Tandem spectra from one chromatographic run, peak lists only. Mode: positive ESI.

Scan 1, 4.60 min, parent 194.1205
M, 4-15%: 91.058	92.059	99.088	102.974	108.050	118.921	125.066	133.065	136.040	151.126	160.064	168.920 | VS, 50-100%: 107.050	135.045

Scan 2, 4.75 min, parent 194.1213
W, 0-4%: 105.070	107.073	164.075	185.012 | M, 4-15%: 85.945	109.958	114.916	123.086	136.047	179.999	187.067	194.119 | S, 15-50%: 107.048 | VS, 50-100%: 135.043

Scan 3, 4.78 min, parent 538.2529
M, 4-15%: 188.917	280.970	306.831	309.169	322.890	376.887	421.055	438.930	472.857	520.096 | S, 15-50%: 502.231	521.247 | VS, 50-100%: 520.240	538.255

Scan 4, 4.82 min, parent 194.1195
W, 0-4%: 170.911 | M, 4-15%: 100.991	105.072	108.053	121.954	140.991	145.034	152.036	162.915	176.068 | S, 15-50%: 107.050 | VS, 50-100%: 135.044

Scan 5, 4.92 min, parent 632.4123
W, 0-4%: 207.142	337.255	374.273 | M, 4-15%: 410.265	432.278	447.240	448.264	466.258	483.264 | S, 15-50%: 356.266	373.274	431.279	465.254 | VS, 50-100%: 355.264

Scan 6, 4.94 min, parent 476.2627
M, 4-15%: 306.693	362.176	404.066	420.221	431.282	447.751	448.241	466.282 | S, 15-50%: 356.267	432.272	447.245	465.255	466.248 | VS, 50-100%: 355.264

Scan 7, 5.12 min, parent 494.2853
M, 4-15%: 90.977	138.078	164.922	179.011	187.026	201.164	265.123	303.911	363.103	419.078	433.005	447.240	448.236 | VS, 50-100%: 494.287

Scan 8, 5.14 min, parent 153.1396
M, 4-15%: 89.949	96.083	105.066 | VS, 50-100%: 153.137

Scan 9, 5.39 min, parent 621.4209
M, 4-15%: 188.008	204.974	353.953	455.989	475.994	621.420 | S, 15-50%: 393.972	413.983	415.975	457.986	477.994	541.014	558.025 | VS, 50-100%: 540.006

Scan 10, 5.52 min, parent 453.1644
M, 4-15%: 129.955	195.107	210.184	219.033	263.057	272.940	286.914	315.188	360.956	407.695	407.872 | S, 15-50%: 414.272	453.166 | VS, 50-100%: 413.267

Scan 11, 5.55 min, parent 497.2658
M, 4-15%: 98.983	158.963	161.018	195.939	221.032	277.003	346.959	407.246	413.267	419.960	435.254 | S, 15-50%: 83.061	438.195 | VS, 50-100%: 437.197

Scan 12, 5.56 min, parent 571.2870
M, 4-15%: 90.975	157.085	204.089	209.082	236.917	296.916	320.918	376.872	436.243	454.760	511.122	527.221 | S, 15-50%: 438.203 | VS, 50-100%: 437.194

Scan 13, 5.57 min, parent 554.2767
M, 4-15%: 90.980	138.069	164.929	195.057	292.953	340.887	346.849	435.271	453.104	491.124	547.364 | S, 15-50%: 437.195	490.999 | VS, 50-100%: 140.066

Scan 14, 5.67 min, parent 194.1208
M, 4-15%: 107.936	119.948	134.831	134.983	136.047	147.991	153.063 | S, 15-50%: 105.072	107.048 | VS, 50-100%: 135.044

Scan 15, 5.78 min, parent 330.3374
M, 4-15%: 90.974	102.088	167.086	176.143	220.155	227.114	251.016	293.124	305.139	315.222	319.091 | S, 15-50%: 88.076	312.316 | VS, 50-100%: 330.340

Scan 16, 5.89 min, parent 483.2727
M, 4-15%: 200.932	208.909	212.031	212.154	257.114	262.921	336.995	370.829	411.209	438.136	449.264	481.268 | S, 15-50%: 438.271 | VS, 50-100%: 437.264

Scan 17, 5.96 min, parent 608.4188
W, 0-4%: 243.209	322.263	403.769	412.779 | M, 4-15%: 215.180	275.204	359.282	412.273	431.247	450.260	467.264 | S, 15-50%: 358.283	449.257 | VS, 50-100%: 357.278

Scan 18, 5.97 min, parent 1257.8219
W, 0-4%: 415.278	437.267	473.140	807.597	829.555	851.525	863.495	866.534	867.540 | M, 4-15%: 476.239	865.531 | S, 15-50%: 474.244	475.238 | VS, 50-100%: 473.239

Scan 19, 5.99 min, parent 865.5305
W, 0-4%: 524.833 | M, 4-15%: 82.946	415.281	423.236	438.275	475.356	476.244	478.295	602.178 | S, 15-50%: 80.948	437.266	474.238	475.239 | VS, 50-100%: 473.240

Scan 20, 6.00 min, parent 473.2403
M, 4-15%: 84.079	221.154	415.238 | S, 15-50%: 82.945	395.230	413.242	431.245	433.284	438.265	449.258	467.273 | VS, 50-100%: 80.949	415.284	437.264

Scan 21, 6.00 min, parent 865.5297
M, 4-15%: 82.944	168.937	192.122	413.268	435.239	438.271	472.221	565.268	816.518 | S, 15-50%: 80.949	437.268	474.247	475.236 | VS, 50-100%: 473.242

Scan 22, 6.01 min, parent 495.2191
M, 4-15%: 129.105	201.166	242.864	260.076	342.162	375.179	389.732	431.197	439.275	449.035 | S, 15-50%: 406.728	431.241	438.268 | VS, 50-100%: 437.264

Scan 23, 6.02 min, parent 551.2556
M, 4-15%: 115.086	156.064	157.083	158.969	161.007	411.219	416.285	449.260	467.253	506.266	527.195 | S, 15-50%: 415.283	438.267 | VS, 50-100%: 437.266

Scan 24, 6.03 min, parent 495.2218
M, 4-15%: 220.936	341.024	373.216	381.179	405.034	409.102	416.285	417.184	419.264	437.210	455.283 | S, 15-50%: 438.263	449.254 | VS, 50-100%: 437.267

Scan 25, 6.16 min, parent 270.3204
S, 15-50%: 128.955	184.199	186.221	236.078 | VS, 50-100%: 84.962	100.114	102.127	132.903	213.135	229.172

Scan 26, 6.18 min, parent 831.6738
M, 4-15%: 86.102	120.994	147.009	158.964	185.076	210.061	211.103	226.952	294.937	309.208	331.983	463.009	794.132 | VS, 50-100%: 184.075

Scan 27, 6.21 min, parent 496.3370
W, 0-4%: 83.059 | M, 4-15%: 90.976	128.956	158.963	185.078	226.953	247.113	259.115	313.078	313.270	437.259 | S, 15-50%: 104.106	496.344 | VS, 50-100%: 184.074

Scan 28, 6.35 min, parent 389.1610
M, 4-15%: 149.043	165.081	231.048	288.057 | S, 15-50%: 91.055	230.032	248.042	287.054	305.072	325.061 | VS, 50-100%: 211.026	229.033	247.045	323.077

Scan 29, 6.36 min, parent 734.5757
M, 4-15%: 200.956	260.065	313.282	342.839	498.839	518.336	537.754	538.524	551.507	632.996	664.411	719.392	734.580 | VS, 50-100%: 184.074

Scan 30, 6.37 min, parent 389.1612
M, 4-15%: 81.068	91.065	231.031	325.072 | S, 15-50%: 184.889	211.025	230.035	287.054	288.057	289.056	305.064	323.088 | VS, 50-100%: 229.033	247.046

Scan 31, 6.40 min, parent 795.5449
M, 4-15%: 158.967	164.929	174.947	184.072	243.922	336.925	343.012	416.893	458.877	675.140	737.838	792.704 | S, 15-50%: 390.876 | VS, 50-100%: 795.545

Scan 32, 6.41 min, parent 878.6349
M, 4-15%: 265.881	303.129	839.682 | S, 15-50%: 200.959	226.952	252.265	265.266	336.938	404.918	518.502	519.493	520.494	537.503 | VS, 50-100%: 264.267

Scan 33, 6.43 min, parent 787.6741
W, 0-4%: 200.948	285.016 | M, 4-15%: 86.096	124.998	184.113	185.080	252.877	370.816	378.916	388.094	472.939	478.785	559.102 | VS, 50-100%: 184.075

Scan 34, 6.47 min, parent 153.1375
W, 0-4%: 138.111 | M, 4-15%: 88.988	125.108 | S, 15-50%: 96.083 | VS, 50-100%: 153.140

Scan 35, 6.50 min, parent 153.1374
W, 0-4%: 97.072	110.070	111.093	112.100	113.962	126.114 | M, 4-15%: 94.067	96.080	97.013	113.111	125.109 | VS, 50-100%: 153.139

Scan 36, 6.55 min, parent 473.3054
M, 4-15%: 140.073	202.051	227.194	243.214	254.982	309.214	315.130	339.189	347.786	403.282 | S, 15-50%: 128.953	415.301 | VS, 50-100%: 200.954	473.305

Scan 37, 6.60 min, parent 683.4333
M, 4-15%: 80.951	158.965	216.923	218.922	253.876	294.929	310.832	341.023	382.741	392.064	510.235	623.341	642.985 | VS, 50-100%: 683.431

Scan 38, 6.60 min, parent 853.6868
M, 4-15%: 796.620 | S, 15-50%: 86.098	174.953	200.955	226.951	310.921	378.913	672.633	853.683 | VS, 50-100%: 184.072	670.610	671.616	794.597	795.605

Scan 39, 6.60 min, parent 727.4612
M, 4-15%: 128.959	158.964	254.984	311.928	343.001	354.897	388.848	396.973	456.255	709.182 | S, 15-50%: 184.077	226.947	320.873 | VS, 50-100%: 727.466

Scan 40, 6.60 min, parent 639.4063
M, 4-15%: 144.082	146.962	156.968	162.908	167.998	184.890	200.963	226.959	227.961	257.078	346.797	505.267	637.371 | VS, 50-100%: 639.407

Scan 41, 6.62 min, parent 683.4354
M, 4-15%: 80.948	226.955	242.844	256.894	290.112	329.148	360.029	391.220	455.051	502.490	530.862	562.534	597.197 | VS, 50-100%: 683.433

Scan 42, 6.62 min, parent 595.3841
M, 4-15%: 90.975	165.045	184.890	190.930	200.952	213.065	305.005	320.870	355.847	438.187	498.141	509.277 | S, 15-50%: 252.877 | VS, 50-100%: 595.383

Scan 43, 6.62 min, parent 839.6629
S, 15-50%: 90.977	158.965	362.927	654.607	655.621	657.593	779.606	837.674 | VS, 50-100%: 184.073	226.952	656.597	778.605	780.589	839.653

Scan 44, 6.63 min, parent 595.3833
M, 4-15%: 109.025	128.955	158.961	190.904	216.941	226.948	245.109	252.877	283.266	301.118	320.867	332.962 | S, 15-50%: 184.890 | VS, 50-100%: 595.384

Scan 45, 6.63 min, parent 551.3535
M, 4-15%: 158.962	174.049	184.892	224.885	264.264	299.830	346.809	369.353	409.201	435.259	507.282	512.342	548.316 | VS, 50-100%: 551.357

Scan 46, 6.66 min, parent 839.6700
M, 4-15%: 264.269	658.638 | S, 15-50%: 86.098	158.957	226.955	430.917	656.587	657.602	778.611	779.610	780.582	781.585	839.666 | VS, 50-100%: 184.074

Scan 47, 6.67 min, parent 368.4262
W, 0-4%: 95.087	105.066	107.084	161.136	213.244	226.882	252.881	273.253	275.200	285.270 | M, 4-15%: 184.894	273.129	311.122 | VS, 50-100%: 368.424

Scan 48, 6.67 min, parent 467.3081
M, 4-15%: 162.903	197.121	216.923	225.043	253.141	288.020	297.143	318.184	330.228	355.268	464.408	465.434 | S, 15-50%: 128.953 | VS, 50-100%: 467.306

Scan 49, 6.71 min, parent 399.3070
W, 0-4%: 353.152	357.139	381.310 | M, 4-15%: 80.947	101.061	127.115	128.959	165.046	184.075	252.270	341.269	384.288	397.230 | VS, 50-100%: 399.310

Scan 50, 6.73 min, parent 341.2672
M, 4-15%: 81.065	83.083	85.063	93.067	95.088	100.075	112.085	123.114	125.002	135.041	177.168	295.244	298.256 | VS, 50-100%: 341.266

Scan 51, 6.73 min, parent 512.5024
M, 4-15%: 82.072	102.092	118.093	239.029	252.895	285.288	375.120 | S, 15-50%: 184.893	257.266	274.278 | VS, 50-100%: 256.263	283.263	284.265	512.507

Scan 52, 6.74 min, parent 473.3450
W, 0-4%: 202.997	231.258	289.092 | M, 4-15%: 201.952	247.242	256.108	294.075	346.784	365.199	425.038	471.325	471.404 | S, 15-50%: 200.953 | VS, 50-100%: 473.345

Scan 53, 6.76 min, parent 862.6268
M, 4-15%: 145.083	200.956	320.860	456.834	502.487	860.196 | S, 15-50%: 184.076	226.955	282.286	283.011	388.854	808.618 | VS, 50-100%: 264.271	520.508

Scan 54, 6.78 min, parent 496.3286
M, 4-15%: 173.136	227.951	259.127	414.328	434.304	434.351	438.204	453.261	476.241	494.295 | S, 15-50%: 90.976 | VS, 50-100%: 158.963	226.951	496.330

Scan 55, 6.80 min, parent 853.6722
M, 4-15%: 86.096	796.608 | S, 15-50%: 87.101	146.984	162.074	184.074	310.924	378.912	671.614	672.626	853.680 | VS, 50-100%: 670.609	794.604	795.603

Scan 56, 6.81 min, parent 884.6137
M, 4-15%: 90.977	177.015	216.926	254.942	310.930	339.271	472.905	474.899 | S, 15-50%: 200.951	226.954	336.930	404.909	514.892 | VS, 50-100%: 884.605

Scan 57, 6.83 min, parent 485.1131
M, 4-15%: 83.062	119.975	128.959	136.063	184.075	220.066	238.925	290.173	467.103	483.288	483.477 | S, 15-50%: 90.976	437.264 | VS, 50-100%: 485.115

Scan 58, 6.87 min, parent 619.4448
M, 4-15%: 276.243	320.875	329.960	455.985	475.990	602.024 | S, 15-50%: 351.958	393.964	413.980	415.964	558.017	619.443 | VS, 50-100%: 477.991	540.003

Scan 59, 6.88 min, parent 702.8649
W, 0-4%: 146.913	251.241	625.292 | M, 4-15%: 216.927	227.957	264.272	294.871	362.927	430.836	699.655	699.689 | S, 15-50%: 158.964	184.072 | VS, 50-100%: 226.952

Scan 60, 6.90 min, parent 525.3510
M, 4-15%: 121.066	158.966	184.886	226.946	286.320	386.984	479.252	522.540	523.320	523.535	523.590 | S, 15-50%: 252.873	522.597 | VS, 50-100%: 525.348

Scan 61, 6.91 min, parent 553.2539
W, 0-4%: 90.977	154.059	185.136	216.923	265.273	282.279	347.240	419.177	516.572 | M, 4-15%: 158.961	226.952	551.625 | S, 15-50%: 550.634 | VS, 50-100%: 553.256

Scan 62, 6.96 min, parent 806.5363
W, 0-4%: 158.967	399.049	689.645	738.447	751.571	802.697	804.037 | M, 4-15%: 226.955	626.593	740.558	750.579 | S, 15-50%: 184.075	739.556 | VS, 50-100%: 738.555

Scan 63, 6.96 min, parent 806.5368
W, 0-4%: 146.985	185.083	200.953	326.901	626.580	741.556	750.575	751.565 | M, 4-15%: 226.950	336.936 | S, 15-50%: 184.074	740.550 | VS, 50-100%: 738.550	739.552

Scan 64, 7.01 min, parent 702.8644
W, 0-4%: 82.946	173.097	227.957	228.953	253.269	336.928 | M, 4-15%: 90.976	184.074	362.926	363.938	430.913	576.505 | S, 15-50%: 158.965 | VS, 50-100%: 226.951

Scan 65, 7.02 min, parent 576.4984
M, 4-15%: 174.951	226.959	239.007	241.007	337.292	346.781	360.086	448.920	490.433	530.366	559.485	563.490	573.415 | VS, 50-100%: 576.493

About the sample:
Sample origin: Peptostreptococcus anaerobius
Mass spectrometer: maXis
Method: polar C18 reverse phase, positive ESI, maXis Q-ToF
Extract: methanol
Time: 72 h anaerobic incubation
Material: bacterial culture
Strain: Peptostreptococcus sp. CC14N
Medium: fecal culture medium with bile salts
Project: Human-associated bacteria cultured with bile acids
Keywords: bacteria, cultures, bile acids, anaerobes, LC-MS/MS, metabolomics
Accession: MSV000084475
